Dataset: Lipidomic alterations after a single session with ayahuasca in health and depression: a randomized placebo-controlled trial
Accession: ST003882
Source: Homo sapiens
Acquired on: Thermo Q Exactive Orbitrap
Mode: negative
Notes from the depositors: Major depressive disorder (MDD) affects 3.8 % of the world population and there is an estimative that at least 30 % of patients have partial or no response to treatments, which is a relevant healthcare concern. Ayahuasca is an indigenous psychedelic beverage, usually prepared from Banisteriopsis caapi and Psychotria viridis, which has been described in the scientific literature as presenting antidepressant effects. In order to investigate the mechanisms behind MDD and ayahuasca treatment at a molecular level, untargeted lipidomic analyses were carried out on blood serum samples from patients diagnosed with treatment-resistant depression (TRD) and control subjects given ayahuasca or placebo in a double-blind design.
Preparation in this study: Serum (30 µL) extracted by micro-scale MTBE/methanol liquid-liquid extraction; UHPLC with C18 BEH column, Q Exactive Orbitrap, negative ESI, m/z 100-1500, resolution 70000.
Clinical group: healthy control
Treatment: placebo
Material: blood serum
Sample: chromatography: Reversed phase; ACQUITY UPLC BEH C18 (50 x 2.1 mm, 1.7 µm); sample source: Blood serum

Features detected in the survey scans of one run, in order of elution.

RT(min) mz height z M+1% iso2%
13.31 493.339 3.9e5 - - -
13.31 318.037 3.4e5 - - -
13.31 468.308 3.3e5 - - -
13.31 483.001 3.2e5 - - -
13.31 424.952 3.0e5 - - -
13.31 216.989 2.7e5 - - -
13.31 455.014 2.6e5 - - -
13.31 125.061 2.5e5 - - -
13.31 101.061 2.3e5 - - -
13.31 376.954 2.3e5 - - -
13.31 257.212 1.5e5 - - -
13.32 373.010 4.2e5 - - -
13.32 169.051 3.4e5 - - -
13.32 274.972 3.0e5 - - -
13.32 314.928 2.9e5 - - -
13.32 303.040 2.8e5 - - -
13.32 199.061 2.8e5 - - -
13.32 363.203 2.6e5 - - -
13.32 225.114 2.3e5 - - -
13.32 260.982 1.8e5 - - -
13.32 531.282 1.5e5 - - -
13.32 550.921 1.5e5 - - -
13.33 434.932 4.1e5 - - -
13.33 452.294 3.9e5 - - -
13.33 342.949 3.6e5 - - -
13.33 258.984 3.6e5 - - -
13.33 623.976 2.9e5 - - -
13.33 506.955 2.6e5 - - -
13.33 173.958 2.1e5 - - -
13.33 260.946 2.1e5 - - -
13.34 178.943 4.1e5 - - -
13.34 209.004 3.2e5 - - -
13.34 385.002 3.0e5 - - -
13.34 678.959 3.0e5 - - -
13.34 126.905 1.6e5 - - -
13.34 234.158 1.4e5 - - -
13.35 141.012 4.8e5 - - -
13.35 254.961 4.3e5 - - -
13.35 217.089 4.1e5 - - -
13.35 688.989 3.8e5 - - -
13.35 449.098 2.5e5 - - -
13.35 232.979 2.3e5 - - -
13.35 412.896 1.9e5 - - -
13.35 396.931 1.9e5 - - -
13.36 622.005 4.4e5 - - -
13.36 318.995 4.3e5 - - -
13.36 613.003 3.1e5 - - -
13.36 129.976 2.8e5 - - -
13.36 183.033 2.5e5 - - -
13.36 205.962 2.5e5 - - -
13.36 576.948 2.4e5 - - -
13.36 498.966 2.3e5 - - -
13.36 418.969 2.2e5 - - -
13.38 178.978 4.5e5 - - -
13.38 237.993 4.1e5 - - -
13.38 866.592 3.9e5 - - -
13.38 560.989 2.3e5 - - -
13.38 510.967 2.0e5 - - -
13.38 270.975 1.9e5 - - -
13.39 754.937 4.0e5 - - -
13.39 519.031 3.7e5 - - -
13.39 286.003 3.1e5 - - -
13.39 213.077 3.1e5 - - -
13.39 416.974 3.0e5 - - -
13.39 704.008 2.9e5 - - -
13.39 510.918 2.9e5 - - -
13.39 529.038 2.8e5 - - -
13.39 785.008 2.8e5 - - -
13.39 122.061 2.6e5 - - -
13.40 427.002 4.7e5 - - -
13.40 674.924 3.2e5 - - -
13.40 580.969 2.9e5 - - -
13.40 351.016 2.7e5 - - -
13.40 299.024 2.0e5 - - -
13.40 345.192 1.6e5 - - -
13.41 309.032 4.7e5 - - -
13.41 650.951 4.5e5 - - -
13.41 610.995 3.7e5 - - -
13.41 558.988 3.5e5 - - -
13.41 462.969 3.0e5 - - -
13.41 832.913 2.6e5 - - -
13.41 255.949 2.5e5 - - -
13.41 216.921 2.3e5 - - -
13.41 361.187 2.0e5 - - -
13.41 395.983 2.0e5 - - -
13.41 131.071 1.9e5 - - -
13.41 196.952 1.9e5 - - -
13.41 145.087 1.8e5 - - -
13.43 270.926 4.7e5 - - -
13.43 459.001 4.2e5 - - -
13.43 203.983 4.1e5 - - -
13.43 552.970 4.1e5 - - -
13.43 682.972 4.0e5 - - -
13.43 434.948 3.9e5 - - -
13.43 672.936 3.4e5 - - -
13.43 748.919 3.0e5 - - -
13.43 188.972 2.9e5 - - -
13.43 617.959 2.4e5 - - -
13.43 379.988 1.9e5 - - -
13.43 256.946 1.4e5 - - -
13.44 596.957 4.4e5 - - -
13.44 238.990 4.0e5 - - -
13.44 336.967 3.8e5 - - -
13.44 590.939 3.4e5 - - -
13.44 492.961 3.4e5 - - -
13.44 509.005 3.3e5 - - -
13.44 206.980 2.8e5 - - -
13.44 345.034 2.8e5 - - -
13.44 340.987 1.9e5 - - -
13.44 135.045 1.6e5 - - -
13.45 428.915 4.8e5 - - -
13.45 472.969 4.2e5 - - -
13.45 738.960 4.1e5 - - -
13.45 174.992 4.0e5 - - -
13.45 383.014 3.6e5 - - -
13.45 502.989 3.2e5 - - -
13.45 376.987 2.9e5 - - -
13.45 750.910 2.8e5 - - -
13.45 773.977 2.6e5 - - -
13.45 860.993 2.3e5 - - -
13.45 636.975 2.3e5 - - -
13.45 213.114 1.9e5 - - -
13.45 443.993 1.8e5 - - -
13.45 313.130 1.3e5 - - -
13.46 141.011 4.4e5 - - -
13.46 344.039 3.7e5 - - -
13.46 542.992 3.0e5 - - -
13.46 536.271 2.8e5 - - -
13.46 139.007 2.7e5 - - -
13.46 213.016 1.8e5 - - -
13.47 554.972 3.8e5 - - -
13.47 193.962 3.4e5 - - -
13.47 375.203 2.8e5 - - -
13.47 423.180 2.8e5 - - -
13.47 361.990 2.7e5 - - -
13.47 502.028 2.4e5 - - -
13.47 411.179 2.4e5 - - -
13.47 389.218 2.4e5 - - -
13.47 380.005 2.2e5 - - -
13.47 365.137 2.0e5 - - -
13.47 525.248 2.0e5 - - -
13.47 353.137 1.8e5 - - -
13.47 459.260 1.7e5 - - -
13.49 518.965 4.0e5 - - -
13.49 814.945 3.2e5 - - -
13.49 425.040 3.0e5 - - -
13.49 352.918 2.0e5 - - -
13.49 503.025 1.6e5 - - -
13.49 307.096 1.5e5 - - -
13.50 443.016 4.9e5 - - -
13.50 732.945 2.8e5 - - -
13.50 830.921 2.8e5 - - -
13.50 763.014 2.5e5 - - -
13.50 630.958 2.5e5 - - -
13.50 469.221 1.3e5 - - -
13.51 697.991 4.9e5 - - -
13.51 224.993 4.3e5 - - -
13.51 475.255 2.2e5 - - -
13.51 391.198 2.2e5 - - -
13.51 387.203 2.1e5 - - -
13.51 188.005 2.0e5 - - -
13.51 419.229 2.0e5 - - -
13.51 583.030 1.8e5 - - -
13.51 473.239 1.4e5 - - -
13.51 434.203 1.3e5 - - -
13.52 536.974 3.7e5 - - -
13.52 618.978 3.3e5 - - -
13.52 189.980 3.1e5 - - -
13.52 363.008 3.1e5 - - -
13.52 219.999 2.5e5 - - -
13.52 113.061 2.0e5 - - -
13.52 445.244 1.9e5 - - -
13.52 433.209 1.8e5 - - -
13.52 361.187 1.8e5 - - -
13.52 347.171 1.5e5 - - -
13.53 494.225 3.5e5 - - -
13.53 515.301 2.7e5 - - -
13.53 594.313 2.7e5 - - -
13.53 157.036 2.6e5 - - -
13.53 508.240 2.6e5 - - -
13.53 974.565 2.6e5 - - -
13.53 409.164 2.5e5 - - -
13.53 389.182 2.5e5 - - -
13.53 568.297 2.4e5 - - -
13.53 327.181 2.1e5 - - -
13.53 461.240 1.7e5 - - -
13.53 467.288 1.6e5 - - -
13.55 313.166 2.5e5 - - -
13.55 473.276 1.9e5 - - -
13.55 436.183 1.3e5 - - -
13.56 217.090 4.8e5 - - -
13.56 234.976 2.9e5 - - -
13.56 217.023 2.1e5 - - -
13.57 451.211 3.4e5 1 44 -
13.57 552.267 3.0e5 - - -
13.57 481.221 2.6e5 - - -
13.57 478.229 2.2e5 - - -
13.57 503.287 2.1e5 - - -
13.57 522.256 2.0e5 - - -
13.57 359.208 1.8e5 - - -
